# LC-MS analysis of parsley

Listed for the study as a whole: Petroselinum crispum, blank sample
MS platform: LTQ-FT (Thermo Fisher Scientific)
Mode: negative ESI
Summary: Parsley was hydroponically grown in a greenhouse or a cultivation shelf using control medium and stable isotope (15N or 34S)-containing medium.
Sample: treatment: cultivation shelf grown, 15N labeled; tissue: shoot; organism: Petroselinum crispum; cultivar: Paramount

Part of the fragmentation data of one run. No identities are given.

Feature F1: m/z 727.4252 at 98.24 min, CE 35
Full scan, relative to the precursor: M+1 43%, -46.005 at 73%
major: m/z 277.305	579.570	580.682	681.470	709.420
moderate: m/z 291.232	296.954	325.372	366.998	423.326	581.702	597.514	605.546	654.787	659.403	663.182	682.606	683.225	688.903	699.394	707.285	711.624

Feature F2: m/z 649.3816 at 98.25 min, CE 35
major: m/z 605.359
moderate: m/z 255.307	349.196	387.160	593.445	595.576	603.073	603.864	631.550	649.386
minor: m/z 235.131	425.460	503.681	561.344

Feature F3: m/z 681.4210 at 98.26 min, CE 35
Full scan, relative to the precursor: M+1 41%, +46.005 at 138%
major: m/z 211.176	251.110	663.494
moderate: m/z 213.190	235.284	283.120	379.326	429.359	447.134	483.148	487.144	548.641	558.089	605.479	610.278	618.261	634.279	635.361	637.492	642.906	653.064	662.719

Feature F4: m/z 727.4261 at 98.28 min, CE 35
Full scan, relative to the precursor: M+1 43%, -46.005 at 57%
major: m/z 277.320	709.369
moderate: m/z 291.334	303.207	387.140	405.217	436.651	579.437	580.315	581.007	609.468	639.622	643.644	649.892	667.312	680.681	681.294	689.424	690.783	691.655	707.331	711.015

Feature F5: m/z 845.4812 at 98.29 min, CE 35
major: m/z 699.555	781.007
moderate: m/z 535.530	553.476
minor: m/z 681.271

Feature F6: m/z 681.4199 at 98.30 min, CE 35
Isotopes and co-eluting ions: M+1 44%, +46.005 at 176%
major: m/z 211.174	251.275	447.348	645.663
moderate: m/z 219.057	235.165	359.280	429.388	487.066	495.551	585.638	605.367	619.956	621.419	631.488	635.255	636.631	637.329	649.156	662.793	663.622	679.085

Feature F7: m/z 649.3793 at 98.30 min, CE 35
major: m/z 605.280
moderate: m/z 255.294	387.324	395.428	472.856	555.495	593.589	595.592	619.770	631.477
minor: m/z 321.274	335.038	349.288	393.302	423.428	557.042	565.485	587.718	613.290	647.336

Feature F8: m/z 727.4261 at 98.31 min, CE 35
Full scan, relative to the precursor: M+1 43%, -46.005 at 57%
major: m/z 225.237	278.346	291.130	292.259	387.430	405.218	581.784	667.549	682.279	709.707	714.116
moderate: m/z 334.938	368.786	433.455	445.914	511.567	520.560	574.417	655.639	710.342	711.672	712.674

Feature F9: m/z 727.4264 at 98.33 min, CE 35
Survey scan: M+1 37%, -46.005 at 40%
major: m/z 277.290	405.229	682.426
moderate: m/z 291.281	397.488	468.206	473.242	475.396	574.000	580.704	623.760	667.792	683.175	709.714	710.617	714.007
minor: m/z 299.888	467.407	525.636	643.025	707.389	711.396

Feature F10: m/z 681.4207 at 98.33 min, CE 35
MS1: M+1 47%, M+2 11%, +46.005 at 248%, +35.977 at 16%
major: m/z 211.059	251.292	429.390	447.390	637.305
moderate: m/z 245.285	253.138	463.563	477.372	481.244	487.348	509.521	563.586	593.428	594.539	603.484	607.726	634.992	635.757	643.421	645.255	663.447

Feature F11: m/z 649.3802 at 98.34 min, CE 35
major: m/z 605.384
moderate: m/z 387.251	503.491	515.270	565.662	589.919	593.790	595.553	613.648	629.926	631.312
minor: m/z 235.103	349.388

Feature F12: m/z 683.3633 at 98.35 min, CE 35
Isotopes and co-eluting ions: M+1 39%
major: m/z 211.092	251.154	255.108	383.258
moderate: m/z 252.196	281.057	429.368	431.308	447.331	448.120	475.574	499.818	507.551	599.637	623.164	623.778	637.081	639.231	647.494	651.362	661.574	665.389

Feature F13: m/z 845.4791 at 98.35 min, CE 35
major: m/z 699.588	781.060
moderate: m/z 535.523	553.682	681.495	827.321
minor: m/z 748.711	807.547

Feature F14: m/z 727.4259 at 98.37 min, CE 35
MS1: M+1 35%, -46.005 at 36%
major: m/z 277.303	278.262	709.732
moderate: m/z 291.233	405.364	424.295	431.325	447.506	449.365	471.246	476.258	581.641	609.438	666.523	667.306	682.017	682.755	684.465	697.470	710.630	711.470	713.701

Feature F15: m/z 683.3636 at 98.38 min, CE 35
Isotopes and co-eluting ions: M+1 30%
major: m/z 211.173	251.164	252.290	383.373	401.012	403.208	429.398	430.438	447.321	636.823	665.053	665.740
moderate: m/z 212.265	357.090	431.227	445.120	448.222	461.658	557.375	593.725	647.760	666.557

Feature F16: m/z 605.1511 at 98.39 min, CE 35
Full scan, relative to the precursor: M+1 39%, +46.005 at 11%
major: m/z 269.168	473.217	545.391	563.283	587.425
moderate: m/z 311.222	558.258	559.301	586.734
minor: m/z 293.254	443.108	569.425

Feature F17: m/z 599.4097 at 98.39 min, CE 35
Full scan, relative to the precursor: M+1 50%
major: m/z 563.770	581.566	582.512
moderate: m/z 241.182	261.175	269.165	378.361	391.699	418.425	419.215	445.539	521.372	522.615	523.565	541.047	541.698	542.667	554.426	556.622	557.413	564.496	584.585

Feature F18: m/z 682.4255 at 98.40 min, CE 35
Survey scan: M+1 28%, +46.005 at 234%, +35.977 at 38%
major: m/z 211.136	251.259	252.311	430.154	447.242	448.334	554.547
moderate: m/z 253.313	269.220	323.171	383.280	418.493	429.316	459.455	487.415	488.069	550.629	551.625	602.762	636.020	639.263	663.823

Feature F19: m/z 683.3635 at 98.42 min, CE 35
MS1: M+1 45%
major: m/z 255.260
moderate: m/z 211.186	251.215	252.203	269.277	383.191	430.264	447.968	457.360	593.690	623.391	647.372	655.616	665.012	665.641	669.414
minor: m/z 253.230	302.127	401.410	565.478	610.474	667.104

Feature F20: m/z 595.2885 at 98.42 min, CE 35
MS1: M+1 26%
major: m/z 240.916	279.199	315.228	577.336
moderate: m/z 210.892	223.035	333.248	415.125	433.470	484.261	497.697	509.487	511.271	530.991	536.259	541.273	549.143	551.327	557.191	559.648	578.436
minor: m/z 550.187

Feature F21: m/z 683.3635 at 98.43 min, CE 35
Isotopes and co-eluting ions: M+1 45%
major: m/z 255.265
moderate: m/z 235.967	256.260	277.290	338.955	383.411	384.244	401.108	427.491	431.328	445.831	447.388	488.968	549.422	564.567	571.359	621.643	624.014	640.506	642.145	665.404	666.354

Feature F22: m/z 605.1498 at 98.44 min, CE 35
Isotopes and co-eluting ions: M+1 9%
major: m/z 269.058	473.262	545.316	563.300
moderate: m/z 311.173	443.264	586.437	587.367
minor: m/z 558.466	560.732

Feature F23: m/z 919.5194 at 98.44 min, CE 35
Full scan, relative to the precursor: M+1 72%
major: m/z 773.616
moderate: m/z 431.371	487.244	505.438	755.677
minor: m/z 413.284

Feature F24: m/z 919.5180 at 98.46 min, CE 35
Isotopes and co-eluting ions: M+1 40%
major: m/z 773.598
moderate: m/z 413.479	431.331	487.363	505.455	755.520

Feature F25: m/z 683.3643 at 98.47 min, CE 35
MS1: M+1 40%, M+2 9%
major: m/z 256.298	383.237	401.160	402.415	566.001	666.218
moderate: m/z 212.229	253.250	270.167	311.281	346.817	373.418	379.072	384.143	413.195	419.448	421.234	431.293	475.654	621.608	624.469	664.984

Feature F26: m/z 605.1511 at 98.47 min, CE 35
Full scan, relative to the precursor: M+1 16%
major: m/z 269.041	545.219	563.201	587.522
moderate: m/z 443.327	473.302	558.392	560.825
minor: m/z 255.309	293.364	559.426	588.447

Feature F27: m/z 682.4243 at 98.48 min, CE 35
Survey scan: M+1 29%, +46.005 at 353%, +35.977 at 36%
major: m/z 211.096	212.000	251.199	252.261	429.352	430.204	447.239
moderate: m/z 253.218	337.358	343.216	387.875	417.455	427.944	448.364	487.013	592.019	598.230	633.305	638.255	663.701	664.690	667.547

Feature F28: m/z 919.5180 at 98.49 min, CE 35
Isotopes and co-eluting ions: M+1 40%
major: m/z 773.802	774.618	775.652
moderate: m/z 413.245	431.443	487.308	488.450	505.372	506.451	756.549
minor: m/z 414.352	432.471	489.581	507.471	755.547	757.660	903.557

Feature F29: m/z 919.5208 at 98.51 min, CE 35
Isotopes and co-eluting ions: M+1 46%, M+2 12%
major: m/z 773.544
moderate: m/z 431.383	487.461	505.465
minor: m/z 413.451	755.695

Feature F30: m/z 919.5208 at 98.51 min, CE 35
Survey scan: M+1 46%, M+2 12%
major: m/z 773.554	774.611
moderate: m/z 413.254	431.339	487.326	488.478	505.459	506.378	755.521
minor: m/z 414.408	756.626
